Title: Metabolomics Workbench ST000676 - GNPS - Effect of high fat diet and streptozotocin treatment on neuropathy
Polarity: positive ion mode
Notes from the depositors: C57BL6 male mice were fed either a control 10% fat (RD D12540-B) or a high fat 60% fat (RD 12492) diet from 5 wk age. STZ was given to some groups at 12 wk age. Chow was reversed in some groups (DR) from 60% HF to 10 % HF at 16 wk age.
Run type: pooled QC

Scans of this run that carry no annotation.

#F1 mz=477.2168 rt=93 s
165.030 (93), 183.040 (195), 229.001 (382), 379.107 (100), 435.169 (999), 477.218 (561)

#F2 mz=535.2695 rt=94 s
59.064 (999), 104.107 (223), 256.959 (137), 414.944 (116), 435.153 (119), 453.168 (182), 475.231 (389), 476.223 (863), 476.267 (93), 533.618 (148)

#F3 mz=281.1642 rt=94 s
121.027 (53), 149.024 (579), 150.026 (795), 151.029 (999), 206.089 (83), 207.090 (170), 281.167 (280)

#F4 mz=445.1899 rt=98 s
85.030 (58), 223.053 (85), 241.065 (20), 257.029 (20), 271.204 (35), 279.112 (75), 333.058 (52), 335.171 (53), 389.125 (224), 445.187 (999)

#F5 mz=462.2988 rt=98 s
223.051 (31), 290.282 (93), 308.296 (83), 389.125 (124), 434.157 (27), 444.282 (97), 445.187 (416), 462.296 (999)

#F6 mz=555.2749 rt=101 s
104.108 (58), 184.073 (93), 185.076 (69), 496.326 (56), 496.346 (72), 497.278 (69), 497.296 (84), 497.342 (828), 497.377 (59), 555.272 (999)

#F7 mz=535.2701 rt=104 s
59.063 (141), 183.038 (8), 363.179 (10), 435.168 (19), 435.186 (6), 475.294 (10), 477.214 (13), 535.269 (999)

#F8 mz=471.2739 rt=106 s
59.062 (79), 119.084 (500), 133.086 (86), 135.080 (91), 284.177 (126), 285.179 (159), 286.190 (113), 415.214 (327), 454.369 (87), 471.281 (999)

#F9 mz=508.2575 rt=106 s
229.002 (177), 367.284 (999), 435.170 (363), 491.233 (266)

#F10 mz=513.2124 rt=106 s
250.984 (109), 457.153 (999), 513.214 (615)

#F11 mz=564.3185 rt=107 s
88.114 (157), 119.088 (20), 133.069 (23), 279.124 (24), 365.203 (20), 413.193 (67), 413.210 (47), 435.164 (27), 547.270 (182), 564.318 (999)

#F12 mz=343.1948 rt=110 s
139.007 (31), 155.029 (13), 163.071 (21), 205.045 (15), 213.056 (24), 240.242 (25), 282.280 (43), 301.134 (31), 302.144 (144), 343.194 (999)
